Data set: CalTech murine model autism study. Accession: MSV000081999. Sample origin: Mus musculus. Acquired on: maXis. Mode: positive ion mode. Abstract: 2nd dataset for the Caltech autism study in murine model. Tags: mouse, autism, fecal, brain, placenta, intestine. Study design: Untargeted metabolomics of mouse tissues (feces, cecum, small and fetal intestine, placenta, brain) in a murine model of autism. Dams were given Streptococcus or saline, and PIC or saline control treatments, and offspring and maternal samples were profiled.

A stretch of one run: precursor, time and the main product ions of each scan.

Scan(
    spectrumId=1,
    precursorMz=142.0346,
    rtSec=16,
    mass_to_charge=[142.0353,137.0291,119.0167,101.0098,124.0251,124.9425,125.0273,139.0264,111.0051,102.9659,126.1030],
    intensity=[100,39,26,24,23,11,11,10,9,8,6]
)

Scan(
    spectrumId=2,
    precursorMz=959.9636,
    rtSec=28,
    mass_to_charge=[959.9553,957.9853,922.0164,298.0867,389.1172,212.9166,752.9718,571.0565,713.9584,517.1325,559.9230,780.6123,247.0617,285.0175,646.1096,695.1715,866.0668,335.0422],
    intensity=[100,54,16,13,13,10,10,10,10,9,9,9,8,8,8,8,8,8]
)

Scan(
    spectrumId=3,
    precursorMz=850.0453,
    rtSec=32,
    mass_to_charge=[807.9962,850.0482,809.0012,675.9783,175.9883,245.9363,676.9860,807.9153,347.2171,454.9314,558.0588,451.9502,510.1075,267.0261,339.9393,340.9106,418.9019,483.9206],
    intensity=[100,23,18,12,8,7,6,6,5,5,5,5,5,5,4,4,4,4]
)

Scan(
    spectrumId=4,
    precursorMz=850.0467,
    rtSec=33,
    mass_to_charge=[808.0037,850.0454,675.9826,809.0049,246.9294,462.0057,661.5671,583.9667,249.9012,203.0646,291.0704,348.9719,470.9482,485.9299,578.4839,314.9630,610.4797,810.9918],
    intensity=[100,31,20,14,12,6,6,6,5,5,5,5,5,5,5,5,5,5]
)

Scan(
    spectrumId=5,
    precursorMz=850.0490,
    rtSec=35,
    mass_to_charge=[807.9996,850.0462,809.0204,543.7016,676.0014,172.0724,364.3802,436.9439,245.9328,675.9334,309.0771,809.0724,297.9261,640.1149,294.0470,450.0522,704.4383,592.0434],
    intensity=[100,34,26,9,8,8,7,7,6,6,6,5,5,5,5,5,5,5]
)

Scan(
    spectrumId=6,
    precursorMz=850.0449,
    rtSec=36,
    mass_to_charge=[808.0004,850.0449,809.0053,676.0038,655.9766,810.0015,267.9983,551.5824,245.9357,319.9356,409.0597,233.9045,451.9464,563.9719,659.6048,584.9420,230.0001,518.1541],
    intensity=[100,29,11,11,10,10,8,8,7,7,7,7,7,7,7,6,6,6]
)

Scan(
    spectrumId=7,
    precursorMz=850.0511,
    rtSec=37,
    mass_to_charge=[807.9998,850.0432,675.9788,808.9902,809.0441,299.9234,655.9733,539.4340,808.3254,441.9823,148.9588,328.9039,684.5970,164.9607,175.9890,803.1893,810.0059,563.9647],
    intensity=[100,39,19,16,8,7,6,6,6,6,6,6,5,5,5,5,5,4]
)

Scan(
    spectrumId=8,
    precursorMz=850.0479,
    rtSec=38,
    mass_to_charge=[808.0004,850.0508,809.0047,675.9789,454.0886,359.9452,245.9336,231.0843,642.6058,543.9493,363.4117,469.9645,752.6396,634.9529,676.9697,183.9529,808.9023,583.9778],
    intensity=[100,25,21,13,10,10,9,8,8,8,8,8,7,6,6,6,6,6]
)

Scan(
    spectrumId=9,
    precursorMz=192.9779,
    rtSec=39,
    mass_to_charge=[132.9569,150.9692,174.9752,116.9878,146.9917,169.0078,133.1035,153.0057,164.0780,131.9505,132.9292,86.0901,174.1096,155.9738,133.9587],
    intensity=[100,76,42,40,37,35,31,31,31,29,27,25,24,22,17]
)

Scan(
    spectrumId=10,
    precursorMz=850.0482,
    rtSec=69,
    mass_to_charge=[808.0045,850.0436,808.9930,236.9579,248.9138,183.9537,366.0144,675.9894,245.9344,555.3014,290.0029,809.2471,269.9395,544.9662,482.9146,676.9780,806.2828,619.8825],
    intensity=[100,33,17,7,7,7,7,7,6,6,6,6,6,6,5,5,5,5]
)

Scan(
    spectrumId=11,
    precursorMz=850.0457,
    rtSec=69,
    mass_to_charge=[808.0019,850.0498,809.0125,675.9827,627.9662,319.0897,215.9707,259.9314,488.8796,162.9587,324.9257,522.0334,809.0833,841.8112,412.9186,471.9652,543.9463,248.9134],
    intensity=[100,32,19,11,7,6,6,6,6,5,5,5,5,5,5,5,5,4]
)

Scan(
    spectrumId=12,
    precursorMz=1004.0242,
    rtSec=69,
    mass_to_charge=[943.9909,944.9888,465.8361,846.7338,337.0327,359.0982,639.4705,812.0859,876.5493,598.5885,830.1700,514.6559,829.2676,254.9559,259.1287,666.8592,902.0551,455.6837],
    intensity=[100,27,14,11,11,11,11,11,11,10,10,9,9,9,9,8,8,7]
)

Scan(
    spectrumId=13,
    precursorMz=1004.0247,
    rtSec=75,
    mass_to_charge=[943.9935,944.9928,741.3956,922.0115,233.0871,669.3671,179.0712,639.7649,868.8036,452.7323,85.0425,506.3890,519.4986,559.8544,355.9645,482.7876,421.9038,955.1794],
    intensity=[100,22,20,20,17,15,14,14,14,13,12,11,10,10,9,9,8,8]
)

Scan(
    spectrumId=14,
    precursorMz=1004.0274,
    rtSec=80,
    mass_to_charge=[943.9948,944.9887,498.3624,86.0957,922.0297,113.0717,943.9290,944.5876,843.5192,875.0571,84.0793,446.9596,891.8392,916.1413,415.9523,459.9832,483.1173,943.5938],
    intensity=[100,18,13,12,11,10,10,10,9,9,9,8,8,8,8,8,7,7]
)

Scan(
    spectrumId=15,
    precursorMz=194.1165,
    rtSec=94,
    mass_to_charge=[135.0462,171.9871,166.0732,153.9776,142.0654,148.0844,132.9552,150.0554,174.9698,192.1281,170.9773,147.9714,149.1018,117.0823,176.1008,130.9614,133.9583,174.9890],
    intensity=[100,92,72,69,58,57,51,49,49,49,48,46,45,37,35,34,34,34]
)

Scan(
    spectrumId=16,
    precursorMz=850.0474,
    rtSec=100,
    mass_to_charge=[807.9935,850.0432,808.9914,289.0926,431.9604,675.9913,164.9614,808.0638,645.4177,540.0976,298.1140,246.0344,246.9214,257.0861,491.6541,787.9894,813.2651,139.0513],
    intensity=[100,23,20,19,13,11,10,9,9,9,8,8,8,8,8,8,8,8]
)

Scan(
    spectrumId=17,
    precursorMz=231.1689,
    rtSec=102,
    mass_to_charge=[231.1655,86.0953,118.0847,176.0200,171.0930,132.0973,199.0215,216.0758,87.0850,167.0369,187.9250,152.0720,184.0939,214.0811,163.0361,121.0572,186.1634,201.0980],
    intensity=[100,41,21,14,14,13,13,13,12,12,12,11,11,11,11,10,10,10]
)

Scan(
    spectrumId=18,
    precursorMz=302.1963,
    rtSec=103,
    mass_to_charge=[302.1926,202.1103,152.0526,289.9345,237.0731,157.1000,283.0785,137.0611,229.1107,248.0867,116.0711,189.0119,212.9343,257.0986,190.0530,172.0985,300.0994,149.0934],
    intensity=[100,19,19,19,17,16,16,15,15,15,14,13,13,13,13,12,12,12]
)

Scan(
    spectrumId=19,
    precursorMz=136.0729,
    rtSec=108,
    mass_to_charge=[136.0726,79.0404,122.0410,91.0512,117.9591,74.9295],
    intensity=[100,15,10,8,8,5]
)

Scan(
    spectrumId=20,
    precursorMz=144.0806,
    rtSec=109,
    mass_to_charge=[144.0810,131.0009,125.0973,132.0269,97.0244,118.0633,126.0654,123.0352],
    intensity=[100,12,10,10,10,9,9,4]
)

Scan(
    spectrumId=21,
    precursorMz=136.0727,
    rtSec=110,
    mass_to_charge=[136.0727,119.0479],
    intensity=[100,12]
)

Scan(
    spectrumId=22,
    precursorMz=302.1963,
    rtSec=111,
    mass_to_charge=[302.1976,102.0900,142.0905,85.0274,159.1096,123.1143,170.1129,184.9995,237.0872,152.0460,193.1143,143.1185,213.0856,227.1739,231.0700,187.1074,179.0712,155.1034],
    intensity=[100,73,21,21,20,19,16,15,15,15,13,12,12,12,12,12,11,11]
)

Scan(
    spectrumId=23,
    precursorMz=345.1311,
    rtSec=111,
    mass_to_charge=[345.1308,327.1239,284.1104,343.1820,302.1216,151.0611,133.0547,134.0595,185.0924,298.0511,119.0422,215.1390,259.1173,285.0118,317.1288,260.0918,301.1344,236.8743],
    intensity=[100,18,15,10,10,6,5,5,4,4,4,4,4,4,4,4,4,4]
)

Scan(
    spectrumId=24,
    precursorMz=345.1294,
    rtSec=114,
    mass_to_charge=[345.1313,302.1218,327.1210,284.1158,259.1201,328.1210,222.1322,324.3974,207.2354,163.0732,175.1125,316.1377,161.0843,325.1724,256.1306,343.1811,331.7682,319.0717],
    intensity=[100,20,14,11,9,8,7,7,7,7,7,7,7,7,6,6,5,5]
)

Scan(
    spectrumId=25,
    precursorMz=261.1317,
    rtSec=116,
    mass_to_charge=[261.1301,168.0660,86.0982,218.9436,114.0856,132.0681,92.9154,177.0063,176.0671,198.1441,238.0872,205.1351,182.0638,239.0616,248.0073,141.0071,167.1144,218.0790],
    intensity=[100,18,16,15,12,11,11,10,10,10,10,10,9,8,8,8,8,8]
)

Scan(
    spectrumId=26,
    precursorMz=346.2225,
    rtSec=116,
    mass_to_charge=[102.0903,228.1418,123.1130,297.9431,208.0929,280.1695,200.0430,215.0587,269.0065,344.2005,227.0979,235.1419,344.1367,150.0964,171.1543,301.6689,329.1990,170.0853],
    intensity=[100,52,40,35,34,32,31,31,31,31,30,30,30,29,28,27,25,24]
)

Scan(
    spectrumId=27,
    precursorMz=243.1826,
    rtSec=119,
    mass_to_charge=[243.1824,102.0891,123.1151,200.9645,129.0121,173.9808,96.0695,193.1395,90.9886,128.1105,124.1193,131.9702,220.9186,173.0737,81.0708,156.9740,231.9981,234.1691],
    intensity=[100,18,15,4,3,3,3,3,3,3,2,2,2,2,2,2,2,2]
)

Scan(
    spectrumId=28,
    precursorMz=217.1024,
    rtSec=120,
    mass_to_charge=[217.1034,173.9820,144.0827,155.9728,174.9678,158.0172,210.0024,150.9717,200.0487,138.0587,132.9599,176.0377,116.9807,160.9357,189.0550,152.1063,196.1054,194.0344],
    intensity=[100,36,17,16,12,11,10,10,9,8,7,7,7,7,7,6,6,5]
)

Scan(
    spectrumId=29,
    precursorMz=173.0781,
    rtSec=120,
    mass_to_charge=[173.0781,155.9723,150.9740,161.0116,149.9399,128.0435,143.9988,162.0610,154.0913,126.0882,133.9592,143.9757,168.0441,113.9385,127.0839,162.0286,155.0657,117.0571],
    intensity=[100,33,28,28,22,20,19,18,16,15,15,14,13,13,13,13,12,11]
)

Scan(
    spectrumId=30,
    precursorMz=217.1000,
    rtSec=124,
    mass_to_charge=[217.0998,144.0788,173.9889,191.9972,215.1304,176.1042,210.9836,144.0583,151.9712,111.9901,195.0841,203.0636,118.9238,184.0599,149.0225,204.0900,97.0235,116.0643],
    intensity=[100,60,29,17,15,14,14,13,13,12,12,12,12,12,11,11,10,10]
)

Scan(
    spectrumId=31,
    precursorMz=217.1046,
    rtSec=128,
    mass_to_charge=[217.1027,132.9555,173.9798,150.9692,121.0872,165.0956,124.0182,130.0895,161.1717,192.9895,202.1368,210.9795,146.1087,204.1227,168.9760,95.0839,151.9400,158.9759],
    intensity=[100,31,27,21,17,17,16,16,16,15,14,14,14,14,12,12,11,11]
)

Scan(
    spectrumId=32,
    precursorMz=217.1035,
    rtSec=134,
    mass_to_charge=[217.1043,155.9681,142.0843,173.9847,132.9515,84.9580,168.0310,197.0331,142.0524,185.0733,192.9772,215.1281,85.0642,150.9668,129.0712,191.9704,198.1479,151.9473],
    intensity=[100,18,14,13,12,11,11,11,10,10,9,9,9,8,8,7,7,7]
)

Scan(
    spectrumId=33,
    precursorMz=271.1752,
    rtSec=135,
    mass_to_charge=[271.1757,171.1150,84.0808,202.1077,109.0566,123.1134,191.0663,106.0387,213.1688,227.0804,163.0625,137.9988,253.0603,208.0933,115.0340,120.0571,206.1160,247.1478],
    intensity=[100,28,27,22,19,19,17,16,16,15,15,14,14,13,13,13,13,13]
)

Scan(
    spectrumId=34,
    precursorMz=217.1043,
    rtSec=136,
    mass_to_charge=[217.1019,155.9759,184.0265,197.0096,193.2033,204.1572,79.0605,167.9951,202.1321,170.9910,199.1005,177.0235,132.9586,210.9896,87.1009,150.9665,171.0657,173.9715],
    intensity=[100,20,11,10,9,9,8,8,8,8,8,7,7,7,7,7,6,6]
)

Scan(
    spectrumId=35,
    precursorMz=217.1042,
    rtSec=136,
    mass_to_charge=[217.1022,155.9727,198.1043,173.9844,138.0119,164.0443,177.0997,194.0565,191.9949,213.0375,159.0775,167.0118,129.0091,129.9931,136.9292,185.0904,199.1422,163.0077],
    intensity=[100,19,18,15,11,11,11,10,10,9,8,8,8,8,7,7,7,7]
)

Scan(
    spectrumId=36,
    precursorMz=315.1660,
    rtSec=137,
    mass_to_charge=[114.0663,315.1646,102.0917,260.0965,250.1125,208.0999,147.0940,278.1090,166.0698,297.0833,209.0244,129.0956,153.0614,210.1127,254.0863,253.1163,202.1027,111.0726],
    intensity=[100,34,14,14,13,12,11,11,10,9,9,9,8,8,8,8,7,7]
)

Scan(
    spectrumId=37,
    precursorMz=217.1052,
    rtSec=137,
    mass_to_charge=[217.1040,155.9740,173.9862,156.0417,187.0710,191.9976,199.1118,92.0321,132.9565,161.0383,192.9831,207.0305,171.0321,111.9861,172.0721,195.0173,129.9972,181.0311],
    intensity=[100,20,19,18,14,14,13,11,11,11,11,10,9,9,9,9,9,9]
)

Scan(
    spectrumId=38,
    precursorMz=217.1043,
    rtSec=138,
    mass_to_charge=[217.1064,84.0836,195.0301,155.9706,123.1143,157.0190,162.0894,111.9827,192.9824,179.0893,173.9870,84.9563,205.0457,132.9602,155.9494,159.1115,132.9453,198.1893],
    intensity=[100,17,15,14,13,13,13,12,12,11,10,10,9,9,9,9,9,9]
)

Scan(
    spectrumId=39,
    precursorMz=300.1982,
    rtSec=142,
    mass_to_charge=[300.1965,193.1361,143.0927,123.1142,250.1545,145.0493,245.1511,283.1136,159.0646,240.9956,191.1065,287.0578,293.1553,137.0566,243.8161,202.1048,209.8946,255.0740],
    intensity=[100,70,47,31,29,24,21,18,17,16,15,14,14,14,14,13,13,13]
)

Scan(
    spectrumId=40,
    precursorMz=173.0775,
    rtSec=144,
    mass_to_charge=[173.0794,155.9753,146.0623,149.9398,126.0182,132.9620,97.9755,150.0070,86.0953,130.9570,167.9747,121.0109,155.0971,98.9761,143.9779,132.0052],
    intensity=[100,29,18,16,15,15,14,14,14,14,14,12,11,11,11,7]
)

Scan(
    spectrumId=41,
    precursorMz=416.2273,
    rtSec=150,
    mass_to_charge=[416.2266,216.1217,159.0663,202.1092,123.1163,242.1364,217.1252,399.1052,115.0399,381.1894,165.0553,414.1967,399.1275,298.2057,282.9352,139.0842,145.0222,259.1027],
    intensity=[100,57,14,8,7,7,5,4,4,4,4,4,3,3,3,3,3,3]
)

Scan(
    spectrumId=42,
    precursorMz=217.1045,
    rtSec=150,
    mass_to_charge=[217.1048,173.9852,150.9661,195.0612,203.0484,125.9871,176.9852,166.0321,174.9888,155.9757,208.9559,81.0699,171.1198,84.0794,173.1421,149.9882,175.0982,132.9568],
    intensity=[100,56,35,21,20,16,15,15,14,13,13,13,13,12,11,10,10,8]
)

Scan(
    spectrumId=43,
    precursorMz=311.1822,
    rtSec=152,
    mass_to_charge=[311.1837,293.1651,241.0518,274.0909,249.1505,264.1694,179.1853,309.0869,154.0504,295.1069,122.0621,151.1472,188.1354,271.1232,80.0572,172.0744,229.1164,259.1693],
    intensity=[100,14,11,11,11,11,10,10,9,9,9,9,9,9,8,8,8,8]
)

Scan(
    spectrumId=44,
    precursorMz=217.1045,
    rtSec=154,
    mass_to_charge=[217.1055,132.9599,192.9758,122.0816,168.9756,173.9857,172.1199,170.0227,145.1022,187.1187,153.1281,178.0268,170.1176,199.1492,200.1393,193.0664,118.0614,200.8879],
    intensity=[100,23,21,18,18,17,16,15,13,12,12,11,10,10,10,9,6,6]
)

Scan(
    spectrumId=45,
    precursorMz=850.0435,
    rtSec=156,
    mass_to_charge=[808.0016,850.0466,543.9658,808.9973,846.3478,689.7365,675.9746,285.1935,631.2149,281.0359,385.2285,215.1364,231.1329,204.0781,207.1018,451.1445,650.2622,610.2300],
    intensity=[100,26,13,13,11,10,8,7,7,7,7,6,6,6,6,6,6,6]
)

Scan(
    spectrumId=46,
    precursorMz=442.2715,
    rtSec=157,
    mass_to_charge=[442.2718,206.1176,207.1212,276.2057,224.1410,425.2586,131.0525,426.2412,149.0592,220.1361,286.1234,361.1490,437.7780,422.0481,265.1544,347.0747,416.1691,440.2746],
    intensity=[100,54,20,14,11,11,11,11,11,10,10,10,10,9,9,9,9,9]
)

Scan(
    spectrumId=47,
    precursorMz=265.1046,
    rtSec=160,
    mass_to_charge=[265.1038,243.0993,234.9954,118.0882,241.0262,229.1509,181.0709,193.1368,246.0920,228.1199,162.0705,173.0757,247.2407,248.1383,122.0609,123.1198,162.0026,244.0272],
    intensity=[100,13,11,11,10,10,9,9,9,9,8,8,8,8,8,7,7,7]
)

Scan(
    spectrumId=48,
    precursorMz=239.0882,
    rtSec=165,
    mass_to_charge=[239.0881,156.0768,163.0763,141.0222,129.0670,135.0385,196.0924,122.1023,181.0877,162.1111,187.1252,163.0450,232.9720,164.0711,123.0786,155.9748,190.9972],
    intensity=[100,13,9,7,7,7,7,6,6,5,5,5,5,5,4,4,3]
)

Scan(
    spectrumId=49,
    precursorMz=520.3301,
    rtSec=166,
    mass_to_charge=[503.3061,520.3364,89.0590,133.0880,498.4962,504.3069,507.4981,182.0816,507.9995,108.8629,518.4344,319.1187,502.3044,278.2022,410.0806,333.1410,432.0688,371.1879],
    intensity=[100,81,68,53,41,29,28,20,19,19,18,17,15,14,14,14,14,13]
)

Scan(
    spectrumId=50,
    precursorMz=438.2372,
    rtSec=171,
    mass_to_charge=[438.2434,147.0426,292.1993,204.0991,323.0942,205.1030,436.2456,201.0555,221.1271,309.1162,120.0753,205.1623,119.0489,173.1254,274.1932,129.1361,389.1652,420.2044],
    intensity=[100,38,28,18,15,14,13,12,10,10,10,9,9,9,8,7,7,7]
)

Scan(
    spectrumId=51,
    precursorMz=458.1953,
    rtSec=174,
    mass_to_charge=[458.1983,159.0929,449.6900,170.0603,132.0770,454.1622,143.1187,122.0287,427.1718,160.0945,84.0792,289.0990,298.1286,450.1746,247.0869,154.0880,307.2319,128.0615],
    intensity=[100,63,48,29,26,16,13,11,11,10,10,10,10,10,10,10,10,9]
)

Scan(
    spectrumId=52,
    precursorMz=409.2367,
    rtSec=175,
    mass_to_charge=[409.2350,86.0965,120.0782,110.0696,217.1327,340.2000,129.1006,84.0795,181.1064,233.1625,245.1284,261.1572,332.1915,407.1802,381.1847,389.1467,212.1196,404.2349],
    intensity=[100,17,16,13,11,8,7,6,6,6,5,5,4,4,3,3,3,3]
)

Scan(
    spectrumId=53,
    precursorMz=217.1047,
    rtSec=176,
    mass_to_charge=[217.1031,173.9863,150.9830,126.0613,95.0091,210.9845,119.0460,207.0214,151.9683,195.0081,203.0421,152.0679],
    intensity=[100,19,16,13,12,9,9,8,7,7,7,6]
)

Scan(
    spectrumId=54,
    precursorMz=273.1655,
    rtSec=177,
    mass_to_charge=[273.1680,95.0885,128.0430,131.0650,229.0440,113.9621,179.1135,228.1253,234.0184,229.1292,155.0839,167.1200,249.0037,210.0858,150.0597,166.0468,203.0096,251.0587],
    intensity=[100,16,15,14,12,12,12,11,11,11,10,10,9,9,8,8,8,8]
)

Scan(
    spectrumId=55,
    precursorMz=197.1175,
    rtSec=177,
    mass_to_charge=[173.9847,197.1185,155.9724,150.9680,179.1029,132.9571,186.0488,188.0588,135.1094,137.0793,153.0678,174.0545,152.1038,191.9957,151.1087,129.9952,135.0761,154.9632],
    intensity=[100,70,33,29,25,17,14,12,12,12,10,10,10,10,9,9,9,9]
)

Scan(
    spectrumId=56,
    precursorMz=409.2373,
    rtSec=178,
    mass_to_charge=[409.2371,120.0785,116.0718,171.1130,407.2031,165.0381,86.0958,342.1712,179.0818,136.0515,209.0994,226.1466,111.0449,348.1375,190.0762,338.2134,209.1284,345.1198],
    intensity=[100,25,16,16,15,15,13,13,12,12,12,12,12,12,11,11,11,11]
)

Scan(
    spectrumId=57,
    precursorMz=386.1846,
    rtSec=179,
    mass_to_charge=[386.1858,182.0475,194.0486,137.0606,384.2577,276.1214,165.0151,361.2467,282.0558,163.8518,256.1870,288.0892,267.0817,183.0615,297.1129,116.0680,148.0615,253.1964],
    intensity=[100,21,16,15,13,11,10,10,10,9,9,8,8,8,8,7,7,7]
)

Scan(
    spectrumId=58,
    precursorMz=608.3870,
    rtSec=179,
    mass_to_charge=[608.3884,591.3578,89.0605,133.0869,370.1430,461.8517,321.0952,188.0366,147.0809,396.1146,527.2089,282.7387,261.0817,480.6526,606.2654,321.1555,426.7353,89.0448],
    intensity=[100,32,23,22,15,15,14,14,14,13,13,13,13,13,12,12,12,11]
)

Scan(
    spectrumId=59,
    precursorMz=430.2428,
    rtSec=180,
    mass_to_charge=[430.2426,216.1210,159.0618,115.0373,428.1665,428.2198,123.1179,124.1211,187.2281,256.2542,193.0980,217.1259,395.2025,331.2364,300.3022,323.0807,358.2474,393.1797],
    intensity=[100,38,13,6,6,5,5,5,4,4,4,4,4,4,4,4,4,4]
)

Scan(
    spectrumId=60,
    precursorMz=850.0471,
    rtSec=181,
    mass_to_charge=[807.9991,850.0387,364.9290,737.2980,359.9485,526.5802,764.7919,351.3636,675.9606,848.0869,530.9491,537.1297,544.2368,822.7380,412.1439,440.2000,574.2808,523.9447],
    intensity=[100,36,11,9,9,8,8,7,7,7,7,7,7,7,7,7,7,6]
)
